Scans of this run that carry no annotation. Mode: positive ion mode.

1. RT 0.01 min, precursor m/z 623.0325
623.0314,0.89
558.0159,0.16
541.0038,0.12
540.0072,1.00
477.9890,0.35
477.0075,0.10
475.9880,0.29
416.9702,0.13
414.9603,0.14
413.9820,0.29
398.9796,0.09
395.9617,0.15
393.9728,0.13
356.9527,0.13
352.9431,0.11
349.9753,0.10
333.9420,0.10
329.9654,0.12
290.9229,0.23
287.9442,0.11
266.9378,0.12
204.9731,0.10

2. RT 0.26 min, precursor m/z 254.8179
238.1955,0.10
197.1304,0.19
196.1192,0.13
195.1134,1.00
194.1297,0.08
167.9571,0.08
167.1216,0.32
153.1113,0.12
152.1076,0.18
151.0950,0.09
138.0891,0.08
136.0638,0.10
125.0745,0.07
123.0671,0.08
120.0819,0.09
114.8948,0.09
112.8971,0.10
110.0602,0.18
102.1154,0.08
98.0629,0.16
95.0630,0.09
81.9797,0.10

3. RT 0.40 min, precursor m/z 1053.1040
923.9857,0.05
923.0032,0.64
922.3175,0.07
922.1187,0.07
922.0085,1.00
921.7457,0.05
736.5905,0.09
132.1050,0.11

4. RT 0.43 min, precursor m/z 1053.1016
924.0149,0.08
923.0013,0.25
922.0131,1.00
851.1429,0.07
220.0447,0.05
132.1042,0.10

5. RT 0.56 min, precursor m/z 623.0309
623.0323,0.69
558.0195,0.47
541.0120,0.15
540.0042,1.00
477.9937,0.39
475.9926,0.43
455.9850,0.16
435.8051,0.11
416.9574,0.11
415.9669,0.26
413.9796,0.15
393.9722,0.26
352.9601,0.12
351.9554,0.12
349.9638,0.11
331.9557,0.23
292.9326,0.15
291.9424,0.10
289.9384,0.10
284.0495,0.10
204.9680,0.12
125.9905,0.10

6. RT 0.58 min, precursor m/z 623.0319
623.0323,0.61
558.0132,0.23
541.0076,0.17
540.0068,1.00
478.9851,0.11
477.9852,0.47
476.9890,0.09
475.9888,0.32
457.9820,0.13
456.9842,0.12
455.9821,0.24
415.9722,0.17
413.9817,0.15
393.9706,0.16
383.9714,0.09
353.9604,0.12
351.9623,0.12
331.9520,0.12
311.9470,0.14
292.9246,0.15
291.9420,0.14
245.9452,0.09

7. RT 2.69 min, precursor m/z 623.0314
623.0271,1.00
558.0122,0.30
541.0086,0.21
540.0057,0.92
539.6301,0.11
520.0038,0.14
479.0607,0.11
477.9916,0.33
475.9963,0.25
456.9923,0.12
455.9918,0.17
415.9766,0.21
413.9711,0.12
395.9633,0.26
393.9677,0.14
333.9500,0.22
331.9540,0.17
311.0032,0.12
270.9963,0.11
269.9338,0.13
248.9689,0.11
125.9905,0.12

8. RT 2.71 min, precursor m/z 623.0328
623.0286,0.71
558.0177,0.23
542.0139,0.16
541.0136,0.30
540.0053,1.00
493.9990,0.13
478.9816,0.27
477.9908,0.38
475.9934,0.28
468.1638,0.12
455.9877,0.16
435.9825,0.16
415.9710,0.31
413.9768,0.32
393.9785,0.21
371.9773,0.13
351.9619,0.21
349.9625,0.15
297.7664,0.12
286.9415,0.18
247.9257,0.21
237.1408,0.12

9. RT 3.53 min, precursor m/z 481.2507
398.1062,0.13
389.0383,0.12
353.1057,0.13
348.0439,0.14
344.1498,0.13
301.0097,0.12
296.8854,0.12
286.0959,0.12
285.1562,0.12
277.9251,0.12
253.1215,0.20
252.1202,1.00
251.1788,0.12
244.9424,0.12
238.0661,0.12
190.1046,0.12
187.1017,0.13
161.0000,0.12
142.1121,0.14
139.0337,0.20
133.0618,0.14
120.0813,0.38

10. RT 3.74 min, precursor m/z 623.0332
623.0376,1.00
620.6996,0.16
558.0163,0.42
540.0093,0.68
477.9916,0.27
475.9897,0.27
455.9936,0.19
415.9701,0.20
413.9717,0.15
373.9663,0.15
370.2107,0.13
331.9530,0.18
314.7199,0.13
290.9931,0.13
268.9486,0.14
262.9644,0.13
252.1313,0.14
231.9776,0.14
217.1392,0.14
148.0014,0.13
127.9864,0.12
81.0947,0.13

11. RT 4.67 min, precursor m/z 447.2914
447.2904,1.00
433.1282,0.12
363.9566,0.11
353.0159,0.12
339.2185,0.12
339.0026,0.12
306.0381,0.12
298.0921,0.11
250.8102,0.11
244.0905,0.10
237.0059,0.13
229.0137,0.14
216.8753,0.12
195.0977,0.11
192.9794,0.13
192.0196,0.11
149.0163,0.10
145.0465,0.17
143.0924,0.12
136.1127,0.10
132.0799,0.11
100.0766,0.10

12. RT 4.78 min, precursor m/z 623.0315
623.0315,0.70
606.9780,0.13
559.0128,0.11
558.0189,0.39
541.0038,0.19
540.0058,1.00
477.9877,0.32
475.9908,0.24
458.0636,0.13
455.9872,0.24
418.9691,0.13
415.3192,0.12
413.9770,0.11
394.9737,0.17
393.9725,0.42
366.9245,0.11
351.0578,0.14
349.9590,0.12
331.9511,0.12
316.9062,0.11
244.9174,0.12
239.0546,0.12

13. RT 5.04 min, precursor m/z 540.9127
540.9172,0.38
538.9082,0.16
492.8861,0.09
444.9243,0.15
442.9403,0.12
382.0325,0.32
381.0298,1.00
380.0354,0.20
379.0309,0.93
354.9478,0.60
353.9514,0.22
353.0199,0.10
352.9491,0.41
229.1432,0.11
227.2605,0.11
214.9536,0.10
210.0687,0.32
202.9571,0.12
202.1037,0.13
200.9543,0.13
181.0627,0.15
152.9984,0.27

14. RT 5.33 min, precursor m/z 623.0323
623.0283,0.78
558.0156,0.41
541.0002,0.17
540.0075,1.00
477.9883,0.34
475.9866,0.39
465.0631,0.12
456.0044,0.11
415.9735,0.24
414.9708,0.12
393.9657,0.15
373.9638,0.11
331.9534,0.12
309.9496,0.15
295.9269,0.12
291.9362,0.14
269.9373,0.16
246.9249,0.13
185.9532,0.10
122.9962,0.11
107.0856,0.12
101.9987,0.13

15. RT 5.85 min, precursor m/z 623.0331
623.0287,0.85
558.0151,0.30
542.0211,0.15
541.0016,0.22
540.0063,1.00
477.9866,0.59
475.9906,0.35
466.0929,0.15
462.3454,0.17
393.9712,0.21
353.9491,0.15
343.1918,0.14
331.9537,0.23
331.0023,0.15
310.0120,0.14
307.9644,0.15
291.9388,0.18
290.0071,0.13
286.0129,0.13
264.2682,0.17
125.9957,0.13
91.0415,0.12

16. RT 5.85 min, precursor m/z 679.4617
679.4624,1.00
641.5834,0.14
624.4144,0.13
622.0510,0.11
622.0026,0.14
588.9017,0.11
561.0197,0.12
559.0016,0.13
530.8194,0.12
441.5383,0.12
400.0005,0.09
384.7392,0.13
382.8741,0.14
354.9835,0.13
348.9904,0.11
319.1255,0.10
275.0100,0.13
231.1336,0.10
206.9736,0.13
186.9169,0.09
185.0789,0.10
119.0905,0.13

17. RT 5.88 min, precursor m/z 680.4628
680.4659,1.00
638.9940,0.20
633.0526,0.19
631.0436,0.23
622.0326,0.20
618.9824,0.21
566.9729,0.22
552.9087,0.19
551.2133,0.20
531.0345,0.19
462.1490,0.24
453.1888,0.21
449.1649,0.21
438.2032,0.24
348.9868,0.19
322.8795,0.22
315.1432,0.24
274.8915,0.21
266.9800,0.18
251.0625,0.24
230.9826,0.27
160.0481,0.19

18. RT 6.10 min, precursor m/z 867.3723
717.1158,0.04
675.0228,0.03
626.0443,0.03
614.2036,0.03
605.5489,0.03
457.1706,0.03
456.1666,0.05
455.2388,0.04
455.1701,0.06
454.2351,0.04
454.1721,0.36
453.1661,1.00
448.2422,0.04
438.1952,0.03
437.1959,0.11
421.3160,0.03
354.7698,0.03
352.9674,0.04
339.2882,0.03
298.9439,0.03
294.9498,0.03
257.0090,0.03

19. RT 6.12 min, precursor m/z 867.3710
773.0319,0.04
462.3622,0.05
457.0814,0.04
456.7967,0.04
456.1765,0.04
455.1665,0.17
454.1698,0.48
453.6624,0.04
453.1660,1.00
452.1733,0.04
450.7584,0.04
448.2718,0.04
437.1909,0.22
433.1036,0.04
407.9469,0.04
370.1186,0.04
342.1797,0.04
321.0316,0.04
285.3273,0.04
267.9713,0.04
247.0436,0.04
179.1026,0.04

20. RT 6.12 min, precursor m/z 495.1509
460.0313,0.13
442.7794,0.11
439.1978,0.11
438.1946,0.61
437.2405,0.17
437.1938,1.00
435.0957,0.16
427.4258,0.12
414.0361,0.12
371.0370,0.11
367.1188,0.13
357.2302,0.11
332.2184,0.12
303.1240,0.12
298.9061,0.13
291.0706,0.11
261.1460,0.15
219.1207,0.13
195.0200,0.13
184.0734,0.18
133.0687,0.12
119.0858,0.12

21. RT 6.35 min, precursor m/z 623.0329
623.0317,0.77
558.0146,0.32
541.0040,0.13
540.0067,1.00
496.5338,0.09
478.0553,0.13
477.9963,0.16
475.9964,0.11
457.9814,0.17
455.9875,0.19
415.9704,0.14
393.9742,0.19
307.9452,0.10
306.9466,0.09
291.0439,0.09
290.9207,0.13
288.9552,0.10
271.9321,0.11
246.0044,0.11
185.9534,0.09
130.0818,0.10
101.9908,0.09

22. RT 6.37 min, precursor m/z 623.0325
623.0333,1.00
602.0453,0.24
558.0121,0.47
540.0067,0.94
539.9445,0.21
496.0203,0.21
494.0003,0.20
477.9911,0.71
475.9939,0.20
455.9820,0.72
415.9710,0.34
414.9807,0.28
413.9771,0.20
331.9555,0.36
311.9717,0.21
308.9442,0.25
289.9464,0.20
288.9384,0.22
240.9456,0.21
212.9068,0.20
210.9217,0.22
168.0033,0.29

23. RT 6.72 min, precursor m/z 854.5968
854.5892,1.00
840.5671,0.14
830.0001,0.14
826.9219,0.14
824.9795,0.12
797.2567,0.13
742.3602,0.12
689.3121,0.12
664.3910,0.13
643.1007,0.15
355.2012,0.13
354.9952,0.14
322.2550,0.14
308.7642,0.14
300.7654,0.12
264.2718,0.19
233.1965,0.13
202.1069,0.18
160.9851,0.14
119.1297,0.13
115.0431,0.14
99.0810,0.13

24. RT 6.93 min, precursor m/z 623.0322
623.0262,0.87
558.0152,0.40
541.0044,0.26
540.0073,1.00
496.0249,0.19
477.9911,0.53
475.9915,0.29
455.9814,0.29
415.9760,0.21
413.9828,0.19
393.9722,0.43
391.9708,0.31
353.9544,0.19
351.9656,0.22
291.9332,0.25
289.9373,0.24
283.0171,0.22
277.2133,0.24
184.0824,0.19
149.9425,0.18
133.0872,0.17
125.9906,0.17

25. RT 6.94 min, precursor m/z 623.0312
623.0283,0.72
576.3412,0.15
558.0817,0.20
558.0187,0.38
540.0068,1.00
477.9915,0.48
475.9896,0.40
457.9786,0.16
455.9919,0.20
416.9852,0.15
413.9804,0.22
393.9717,0.25
391.9869,0.18
335.1825,0.15
331.9515,0.27
288.9929,0.19
285.9495,0.27
233.1996,0.16
191.9589,0.28
177.1186,0.16
132.9910,0.16
99.9953,0.16

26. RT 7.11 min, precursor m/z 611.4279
596.1309,0.09
577.2189,0.10
555.2342,0.10
438.3926,0.08
428.3390,0.11
427.1961,0.12
403.0956,0.10
373.1732,0.13
339.1860,0.10
330.9771,0.11
319.2677,0.09
318.2082,0.33
317.2100,1.00
304.2155,0.11
286.2315,0.10
267.1522,0.09
256.8244,0.09
235.0578,0.11
226.9580,0.16
189.0947,0.09
164.9333,0.12
128.0629,0.08

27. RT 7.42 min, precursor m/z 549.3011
549.3027,0.07
546.3313,0.05
488.2823,0.07
381.1914,0.06
380.1718,0.30
379.1691,1.00
344.1831,0.05
342.3049,0.04
323.3081,0.07
288.1549,0.05
262.8257,0.04
233.1440,0.05
215.1002,0.10
205.9653,0.06
165.0201,0.05
155.0654,0.05
149.0203,0.06
148.0788,0.05
137.1375,0.05
133.9691,0.04
122.0700,0.06
104.9961,0.06

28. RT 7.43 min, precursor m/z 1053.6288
1025.9399,0.09
840.5353,0.09
713.1347,0.08
603.2377,0.10
562.2847,0.10
561.0150,0.08
553.2917,0.09
551.3141,0.09
550.3062,0.29
550.1588,0.09
549.9909,0.10
549.3057,1.00
547.3611,0.16
547.2392,0.12
547.1602,0.09
546.3549,0.31
528.3330,0.10
527.3168,0.25
470.2952,0.08
453.1674,0.09
379.1645,0.10
350.1982,0.10

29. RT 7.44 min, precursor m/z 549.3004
546.4955,0.06
524.3446,0.06
487.2851,0.06
449.3838,0.09
380.2411,0.10
380.1762,0.21
379.2417,0.07
379.1703,1.00
355.2457,0.06
341.2428,0.06
275.2672,0.07
247.2157,0.07
234.1108,0.07
233.1159,0.13
226.0783,0.07
149.0140,0.13
146.9778,0.08
133.9711,0.07
114.0685,0.07
107.0795,0.07
104.9925,0.17
89.0628,0.08

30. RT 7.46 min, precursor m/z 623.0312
623.0316,0.98
621.4968,0.17
558.0143,0.25
541.0088,0.22
540.0046,1.00
539.7964,0.15
520.7455,0.16
477.9917,0.58
475.9955,0.21
457.9766,0.15
455.9883,0.15
415.9691,0.42
413.9741,0.28
333.9381,0.15
331.9524,0.24
290.9522,0.18
290.0041,0.16
245.9408,0.18
189.1575,0.19
145.0168,0.20
125.9905,0.16
112.9862,0.17

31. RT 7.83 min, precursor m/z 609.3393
609.3392,1.00
589.7940,0.07
576.3256,0.08
522.9296,0.06
480.2404,0.08
442.3362,0.07
424.8365,0.07
379.1718,0.13
362.8275,0.07
341.2022,0.07
310.2113,0.08
308.2398,0.06
224.8782,0.07
212.0663,0.07
200.0994,0.06
184.0729,0.06
178.1314,0.06
176.9886,0.07
175.1028,0.06
143.0877,0.08
133.0847,0.07
109.1048,0.07

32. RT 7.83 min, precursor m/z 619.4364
619.4344,1.00
564.6695,0.22
558.0194,0.35
540.0779,0.21
540.0067,0.66
498.9949,0.24
477.9865,0.96
458.0764,0.20
456.0747,0.21
455.9849,0.34
431.9955,0.20
427.9890,0.21
415.9684,0.21
393.9760,0.30
311.9441,0.35
291.1420,0.28
264.2732,0.25
243.9384,0.24
243.2807,0.20
234.8686,0.21
229.9864,0.27
103.0050,0.21

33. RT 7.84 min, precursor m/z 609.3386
609.3382,1.00
607.3428,0.07
601.9783,0.06
555.2617,0.08
538.0979,0.06
427.2654,0.08
412.3187,0.09
395.0618,0.09
382.3408,0.06
381.1756,0.07
379.1640,0.07
375.3070,0.07
371.2514,0.08
326.2957,0.08
283.2592,0.07
229.0077,0.09
221.1468,0.09
207.1766,0.10
188.9387,0.08
177.1235,0.07
147.0765,0.10
88.0544,0.08

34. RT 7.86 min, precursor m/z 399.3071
399.3073,1.00
397.3885,0.09
397.3212,0.08
397.1429,0.07
384.2595,0.09
382.2981,0.09
380.3107,0.07
374.1373,0.08
316.2838,0.12
296.2931,0.07
283.2593,0.20
268.0396,0.13
265.2870,0.09
258.2250,0.10
239.9930,0.13
239.0239,0.11
227.1795,0.16
192.9574,0.12
184.0714,0.13
159.0185,0.14

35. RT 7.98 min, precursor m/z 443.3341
443.3362,1.00
414.1298,0.08
378.4679,0.14
342.1173,0.10
341.1951,0.09
284.2675,0.08
253.1960,0.10
230.9009,0.10
219.1296,0.11
206.1536,0.14
184.0769,0.09
173.0703,0.08
158.9384,0.12
142.9523,0.15
137.1049,0.07
126.1289,0.12
104.0426,0.08
103.0959,0.11
102.9668,0.12
98.9899,0.09
80.9480,0.09
58.0396,0.11

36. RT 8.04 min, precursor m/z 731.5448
728.4349,0.12
727.4373,0.11
664.2463,0.13
618.6159,0.11
378.2641,0.25
377.2672,1.00
377.2197,0.12
376.3091,0.12
375.1724,0.11
344.7327,0.11
344.1646,0.10
339.2919,0.11
272.1724,0.11
243.2249,0.11
215.9368,0.10
211.1266,0.10
190.9250,0.11
184.1119,0.13
184.0746,0.88
116.0728,0.11
111.1156,0.13
85.1026,0.10

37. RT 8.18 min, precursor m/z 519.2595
519.2596,1.00
482.3341,0.10
434.3583,0.10
427.3111,0.11
420.2278,0.10
381.1799,0.10
365.1792,0.14
364.1809,0.11
363.2180,0.15
320.1848,0.13
308.1459,0.11
308.1075,0.10
307.1104,0.12
251.1506,0.11
251.0449,0.13
242.2898,0.13
190.0609,0.11
185.0410,0.12
167.1464,0.15
155.1521,0.12
137.1003,0.11
137.0211,0.15

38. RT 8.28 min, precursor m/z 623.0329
623.0308,0.89
621.4108,0.21
605.6080,0.18
558.0085,0.22
540.0071,1.00
479.0043,0.24
477.9921,0.25
475.9882,0.33
456.0000,0.27
415.9677,0.20
413.9788,0.31
396.0030,0.19
393.9660,0.22
373.9592,0.22
365.2779,0.19
349.9677,0.18
331.9521,0.33
274.9408,0.18
267.9274,0.18
265.2739,0.35
144.9916,0.18
126.0597,0.20

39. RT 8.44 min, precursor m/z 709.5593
571.2498,0.05
525.2460,0.06
382.2982,0.06
381.3015,0.10
380.2841,0.24
379.3452,0.06
379.2824,1.00
378.3080,0.07
355.2664,0.11
354.2681,0.29
353.2652,1.00
347.2174,0.07
338.0153,0.06
316.7648,0.07
304.8952,0.06
199.1670,0.08
181.1622,0.06
181.1087,0.07
175.0949,0.05
170.1874,0.07
125.9391,0.06
104.1115,0.08

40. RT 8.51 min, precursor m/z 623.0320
623.0306,0.82
540.0042,1.00
478.0077,0.44
475.9967,0.64
455.9900,0.29
424.3571,0.28
415.9680,0.55
353.9801,0.36
343.1657,0.35
330.9948,0.31
325.2014,0.29
291.9463,0.31
290.9147,0.27
288.9807,0.27
274.9800,0.29
265.2733,0.29
264.2676,0.60
255.7357,0.35
228.9716,0.30
186.9656,0.29
184.0720,0.30
123.1153,0.27

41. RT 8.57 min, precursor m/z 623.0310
623.0276,0.66
620.3668,0.30
558.0168,0.43
541.0165,0.27
540.0067,1.00
482.1681,0.23
477.9921,0.59
475.9966,0.33
463.4531,0.22
414.9631,0.25
354.9423,0.23
353.9468,0.25
331.9564,0.34
289.9386,0.49
264.2645,0.29
242.2928,0.22
235.0942,0.26
198.2256,0.27
159.0838,0.23
126.0006,0.24
117.0945,0.23
111.0423,0.22

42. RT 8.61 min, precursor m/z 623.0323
623.0342,1.00
620.4964,0.35
620.3826,0.26
612.1859,0.26
558.0164,0.81
540.0552,0.28
540.0042,0.70
494.0343,0.26
477.9876,0.32
455.9884,0.31
417.9122,0.28
415.9725,0.28
379.2727,0.30
352.3331,0.27
331.9530,0.44
269.9362,0.30
264.2685,0.79
228.0103,0.33
206.9736,0.27
184.0823,0.29
116.0750,0.31
86.0368,0.28

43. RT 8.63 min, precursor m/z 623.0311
623.0264,1.00
541.0219,0.29
540.0099,0.71
528.5818,0.26
494.1006,0.25
478.9652,0.36
477.9900,0.49
419.3357,0.24
391.9641,0.28
351.2518,0.25
340.3438,0.23
331.9564,0.40
313.2756,0.23
313.1911,0.24
268.9909,0.23
264.2666,0.29
254.9324,0.25
252.2701,0.24
242.1072,0.41
206.8707,0.30
179.1798,0.26
129.0591,0.23

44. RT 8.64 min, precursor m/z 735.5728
634.5687,0.10
465.2350,0.11
435.2287,0.10
421.1736,0.09
420.3499,0.11
413.2358,0.11
380.2805,0.18
379.2838,0.91
377.6678,0.12
340.3071,0.10
283.2662,0.12
272.0905,0.12
207.0966,0.12
201.1695,0.12
185.0784,0.10
184.0749,1.00
177.1157,0.10
164.0053,0.12
155.1421,0.11
125.0009,0.11
109.1028,0.12
86.0995,0.12

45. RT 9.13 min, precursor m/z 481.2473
481.2454,1.00
479.3262,0.13
441.3460,0.13
437.2796,0.11
425.1885,0.22
404.4335,0.12
397.3331,0.14
326.3030,0.12
291.1455,0.13
277.2197,0.13
275.1748,0.11
267.1747,0.13
261.1107,0.14
245.2287,0.12
230.8404,0.12
220.0397,0.12
175.1134,0.15
174.0759,0.17
166.0866,0.11
163.0876,0.11
142.0458,0.12
131.0835,0.12

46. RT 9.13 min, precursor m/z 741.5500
741.5431,0.22
685.4343,0.16
683.4824,0.13
682.4717,0.24
603.5292,0.20
575.3240,0.13
558.4857,0.43
537.5173,0.14
466.2258,0.14
382.3061,0.19
381.2948,1.00
355.2568,0.15
264.2778,0.16
244.8459,0.18
219.1796,0.16
216.1004,0.13
215.0643,0.15
184.0730,0.35
181.0018,0.14
163.9111,0.16
146.9874,0.14
117.0968,0.13

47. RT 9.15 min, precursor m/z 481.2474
481.2471,1.00
479.5219,0.15
479.4059,0.11
479.2739,0.11
439.2687,0.12
426.1849,0.11
425.1802,0.15
410.4642,0.13
403.2151,0.12
353.2626,0.14
322.3008,0.12
309.0920,0.11
291.1387,0.14
275.0805,0.16
261.2296,0.15
257.1971,0.12
185.1193,0.14
173.1408,0.11
161.1412,0.10
145.0466,0.15
109.0986,0.11
105.0650,0.12

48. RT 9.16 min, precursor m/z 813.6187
758.3511,0.04
675.6248,0.06
626.6314,0.04
544.5313,0.04
509.4981,0.04
473.3077,0.04
456.3040,0.06
455.3137,0.12
423.3383,0.04
382.2979,0.10
381.2981,0.31
378.9164,0.05
317.3275,0.04
282.2899,0.04
270.0514,0.05
267.1487,0.04
242.1844,0.05
207.9986,0.06
185.0758,0.09
184.0740,1.00
130.9970,0.04
87.0427,0.04

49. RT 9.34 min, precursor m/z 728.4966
725.5038,0.17
688.4467,0.15
687.4271,0.21
686.4332,0.82
685.4358,1.00
663.5186,0.12
591.5388,0.22
545.3755,0.13
244.1605,0.12
229.1460,0.12
203.1278,0.14
186.1278,0.25
184.1091,0.13
184.0743,0.41
175.1316,0.20
157.1190,0.13
118.1076,0.13
117.0897,0.38
115.0982,0.13
104.1074,0.13
101.0993,0.12
99.0808,0.12

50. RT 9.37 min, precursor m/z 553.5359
551.6281,0.24
550.6212,0.34
550.5732,0.12
505.9592,0.13
411.3881,0.28
305.0338,0.12
282.2808,0.18
279.2952,0.16
278.2870,0.29
268.2966,0.15
265.2720,0.44
264.2692,1.00
254.8813,0.12
252.2709,0.13
208.8335,0.13
198.1833,0.16
187.1233,0.12
187.0716,0.12
176.9250,0.13
127.1488,0.12
117.8614,0.13
110.0994,0.15

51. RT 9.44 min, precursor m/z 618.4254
616.5872,1.00
616.4772,0.43
616.3834,0.47
615.5929,0.72
599.5815,0.41
591.0453,0.52
571.3878,0.41
540.0333,0.45
529.4916,0.45
457.0646,0.44
408.3206,0.41
384.2714,0.52
339.2152,0.45
321.1493,0.42
284.1668,0.62
264.2701,0.81
220.2699,0.50
175.1345,0.93
175.0187,0.42
171.0157,0.46
117.0924,0.57
108.0815,0.59

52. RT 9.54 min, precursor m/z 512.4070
512.4033,0.41
509.3709,0.20
467.3640,0.10
460.2789,0.17
459.2618,0.25
412.0325,0.12
404.2168,0.10
403.2029,1.00
347.1427,0.53
297.0327,0.14
292.0822,0.12
291.0795,0.19
283.2572,0.15
234.1290,0.12
233.1567,0.12
217.1947,0.11
203.1082,0.12
197.0365,0.37
193.0492,0.11
186.0835,0.09
137.0979,0.09
95.0952,0.10

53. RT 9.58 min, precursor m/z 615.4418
615.4441,1.00
613.5732,0.10
599.3184,0.13
575.4193,0.10
574.3849,0.11
573.3897,0.12
394.9789,0.15
383.0680,0.10
305.2458,0.13
285.0084,0.11
283.2660,0.17
279.2090,0.16
251.2323,0.13
236.8835,0.13
225.8810,0.10
215.0934,0.13
213.1085,0.11
191.1722,0.12
177.1092,0.17
169.1180,0.13
152.1483,0.12
87.0458,0.16

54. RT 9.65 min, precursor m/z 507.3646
507.3625,1.00
505.3324,0.09
487.6920,0.13
422.2999,0.12
381.3386,0.09
339.2574,0.10
313.2789,0.10
276.2639,0.11
272.2313,0.10
264.2680,0.10
253.1073,0.10
251.1207,0.09
245.1103,0.09
226.1768,0.13
195.0973,0.20
182.0971,0.14
152.0674,0.10
133.0870,0.12
123.1198,0.11
109.1027,0.11
86.0975,0.13
83.0901,0.15

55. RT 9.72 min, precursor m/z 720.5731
720.5800,0.06
718.6046,0.05
718.5168,0.06
663.4583,0.11
607.3925,0.11
580.5617,0.05
579.5255,0.10
577.5145,0.17
552.3896,0.07
552.3354,0.05
495.2717,0.07
431.3143,0.05
260.8667,0.05
185.0758,0.15
184.0739,1.00
183.9582,0.05
177.1659,0.05
174.2018,0.05
138.1566,0.05
125.1351,0.06
123.1220,0.06
122.1073,0.05

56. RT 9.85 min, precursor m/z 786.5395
786.5334,0.24
784.5868,0.11
577.5195,0.09
545.3544,0.08
487.3197,0.10
453.2605,0.09
291.2155,0.08
273.1880,0.10
235.1674,0.08
233.1775,0.08
215.1427,0.09
186.1270,0.28
185.0791,0.18
184.0727,1.00
176.9887,0.08
176.1357,0.12
175.1355,0.19
123.0934,0.09
118.1120,0.08
118.0947,0.09
117.0905,0.08
87.0436,0.08

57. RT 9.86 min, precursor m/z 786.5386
786.5401,0.44
663.4551,0.16
604.4199,0.12
302.2090,0.16
283.9993,0.12
274.1865,0.13
260.1833,0.12
244.1654,0.15
242.1876,0.14
235.1643,0.13
233.1749,0.20
215.1419,0.12
186.1214,0.22
185.0778,0.21
184.0740,1.00
182.1214,0.12
175.1349,0.14
164.0690,0.15
157.0991,0.12
125.0729,0.12
124.0870,0.18
117.0914,0.33

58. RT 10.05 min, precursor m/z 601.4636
601.4641,1.00
561.3866,0.14
545.3618,0.15
492.3564,0.15
428.2522,0.16
379.1370,0.13
373.2189,0.14
323.8943,0.15
296.2109,0.14
291.1963,0.14
284.1398,0.14
282.2832,0.14
271.1534,0.16
268.8408,0.16
201.1580,0.14
165.0915,0.15
147.1151,0.20
135.1127,0.15
123.1153,0.14
112.0436,0.14
102.0871,0.16
92.0762,0.18

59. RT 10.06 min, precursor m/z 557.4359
557.4398,1.00
543.4230,0.11
515.3389,0.08
513.3280,0.08
482.2681,0.10
445.2591,0.11
391.1128,0.10
355.0918,0.09
291.2166,0.12
273.1176,0.09
266.9959,0.08
265.2740,0.13
264.2634,0.11
262.2458,0.12
261.1492,0.10
240.2578,0.09
236.1162,0.09
198.8612,0.09
195.1227,0.12
175.0449,0.11
151.1251,0.16
137.1001,0.10

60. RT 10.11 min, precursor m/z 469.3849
469.3845,1.00
467.3041,0.07
448.1838,0.07
440.3014,0.08
427.2716,0.07
426.3871,0.08
423.3182,0.06
369.2857,0.06
346.1813,0.07
324.3277,0.09
309.0818,0.08
270.2391,0.08
259.1040,0.07
254.2474,0.15
235.1522,0.07
206.1252,0.06
205.0421,0.09
184.1606,0.08
164.0512,0.07
133.1078,0.06
105.0712,0.07
80.9516,0.10

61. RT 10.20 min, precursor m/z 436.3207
436.3211,1.00
421.2899,0.05
414.5021,0.04
413.9761,0.04
406.2662,0.04
397.1357,0.04
381.2648,0.06
380.2575,0.15
377.8073,0.04
362.2491,0.04
265.9969,0.04
238.9751,0.04
217.0017,0.04
202.8989,0.04
194.9940,0.03
191.0352,0.04
179.0018,0.05
178.0854,0.04
172.8064,0.04
158.9812,0.04
121.1057,0.04
89.0629,0.05

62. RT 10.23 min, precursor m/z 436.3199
436.3174,1.00
423.7148,0.11
420.2887,0.07
410.3109,0.07
381.2592,0.07
377.2700,0.07
350.3842,0.08
339.2517,0.08
338.2456,0.07
315.3089,0.09
263.1416,0.08
223.0221,0.07
216.1355,0.06
201.0961,0.12
197.0155,0.15
191.1118,0.07
186.8462,0.07
181.0018,0.07
157.1815,0.10
156.1340,0.08
145.0490,0.10
131.0767,0.07

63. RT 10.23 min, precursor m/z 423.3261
423.3264,1.00
421.3380,0.15
421.2918,0.06
408.3165,0.07
392.2686,0.09
391.2506,0.07
369.3963,0.09
338.2237,0.11
321.1457,0.09
310.2710,0.09
251.0403,0.10
241.9432,0.10
215.1780,0.10
187.1235,0.09
184.8868,0.07
180.1870,0.09
175.0134,0.09
173.0885,0.08
163.1003,0.12
159.1138,0.12
123.1154,0.12
110.0996,0.10

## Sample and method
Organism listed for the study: Homo sapiens
Acquired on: maXis
Preparation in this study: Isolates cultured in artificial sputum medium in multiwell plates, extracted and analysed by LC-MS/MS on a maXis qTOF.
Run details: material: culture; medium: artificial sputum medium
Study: CF Strains ASM Media
